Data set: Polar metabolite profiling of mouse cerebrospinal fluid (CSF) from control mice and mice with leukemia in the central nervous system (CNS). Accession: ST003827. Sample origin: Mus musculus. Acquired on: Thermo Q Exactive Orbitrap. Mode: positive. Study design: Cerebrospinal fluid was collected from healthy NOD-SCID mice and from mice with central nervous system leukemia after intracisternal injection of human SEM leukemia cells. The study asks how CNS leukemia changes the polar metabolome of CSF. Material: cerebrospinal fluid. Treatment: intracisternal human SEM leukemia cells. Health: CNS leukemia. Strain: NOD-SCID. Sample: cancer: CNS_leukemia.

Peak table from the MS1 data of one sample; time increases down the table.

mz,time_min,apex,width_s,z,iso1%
514.296,1.77,1.2e6,14,1,27
759.011,1.77,1.0e6,8,-,-
340.260,1.77,9.1e5,14,-,-
312.229,1.77,8.2e5,16,-,-
472.338,1.77,7.5e5,11,1,41
335.010,1.77,7.3e5,8,-,-
885.322,1.77,7.2e5,8,-,-
449.314,1.77,6.0e5,10,-,-
534.747,1.77,5.5e5,6,-,-
892.975,1.77,5.2e5,14,1,50
211.109,1.77,4.5e5,14,-,-
584.754,1.77,3.6e5,6,-,-
456.331,1.77,3.2e5,11,-,-
434.274,1.77,3.1e5,16,-,-
74.060,1.77,3.0e5,13,-,-
484.383,1.77,2.9e5,13,-,-
386.276,1.77,2.8e5,11,-,-
350.326,1.77,2.8e5,10,-,-
700.407,1.77,2.7e5,16,-,-
556.440,1.77,2.2e5,10,-,-
458.233,1.80,2.2e6,13,-,-
474.232,1.80,2.0e6,11,1,28
473.263,1.80,2.0e6,16,1,31
485.268,1.80,1.9e6,13,-,-
465.342,1.80,1.4e6,13,1,25
362.758,1.80,1.4e6,14,-,-
768.536,1.80,1.2e6,9,1,42
275.112,1.80,1.2e6,13,-,-
430.242,1.80,1.1e6,16,1,32
536.211,1.80,1.1e6,14,1,40
785.306,1.80,1.1e6,11,1,39
392.253,1.80,1.0e6,16,-,-
563.245,1.80,8.5e5,13,-,-
437.311,1.80,8.5e5,10,-,-
494.937,1.80,8.0e5,13,-,-
468.389,1.80,7.3e5,14,-,-
327.007,1.80,6.8e5,11,-,-
518.274,1.80,6.1e5,8,-,-
643.378,1.80,5.7e5,14,-,-
304.174,1.80,5.5e5,14,-,-
140.010,1.80,5.2e5,11,-,-
456.981,1.80,5.2e5,8,-,-
406.242,1.80,5.0e5,14,-,-
505.410,1.80,4.6e5,11,-,-
409.280,1.80,4.6e5,13,-,-
119.068,1.80,4.6e5,11,-,-
783.516,1.80,4.3e5,9,-,-
372.200,1.80,4.0e5,19,-,-
500.378,1.80,3.9e5,13,-,-
440.357,1.80,3.6e5,8,-,-
253.179,1.80,3.4e5,9,-,-
336.310,1.80,3.3e5,8,-,-
469.326,1.80,3.3e5,13,-,-
535.215,1.80,3.2e5,13,-,-
505.980,1.80,3.0e5,6,-,-
262.143,1.80,3.0e5,13,-,-
501.353,1.80,2.9e5,14,-,-
478.300,1.80,2.9e5,10,-,-
404.206,1.80,2.9e5,10,-,-
470.367,1.80,2.7e5,8,-,-
305.268,1.80,2.5e5,8,-,-
123.117,1.80,2.5e5,17,-,-
528.410,1.80,2.4e5,14,-,-
115.066,1.80,2.2e5,6,-,-
616.461,1.80,1.9e5,8,-,-
281.138,1.82,2.5e6,14,1,23
530.071,1.82,1.5e6,14,1,19
343.198,1.82,1.4e6,14,2,52
135.080,1.82,1.4e6,13,-,-
866.039,1.82,1.3e6,11,1,31
406.999,1.82,9.7e5,9,-,-
425.009,1.82,7.9e5,9,-,-
434.311,1.82,5.7e5,11,-,-
234.077,1.82,5.3e5,39,-,-
149.065,1.82,5.3e5,8,-,-
378.967,1.82,5.2e5,11,-,-
295.117,1.82,5.1e5,9,-,-
343.187,1.82,4.9e5,9,-,-
457.238,1.82,4.4e5,9,-,-
293.174,1.82,4.2e5,13,-,-
291.252,1.82,3.1e5,14,-,-
277.179,1.82,3.0e5,13,-,-
437.192,1.85,1.7e6,11,1,23
441.207,1.85,1.2e6,13,1,37
685.388,1.85,7.8e5,13,1,43
438.971,1.85,5.4e5,11,-,-
98.984,1.85,5.3e5,13,-,-
302.170,1.85,5.0e5,9,-,-
336.724,1.85,4.9e5,14,-,-
278.185,1.85,4.7e5,13,-,-
149.053,1.85,4.1e5,11,-,-
340.247,1.85,3.9e5,9,-,-
119.083,1.85,3.5e5,11,-,-
502.279,1.85,3.5e5,13,-,-
291.192,1.85,3.3e5,18,-,-
159.065,1.85,3.1e5,8,-,-
513.299,1.85,2.9e5,10,-,-
384.274,1.85,2.9e5,11,-,-
299.161,1.88,2.7e6,8,-,-
474.248,1.88,2.6e6,14,1,34
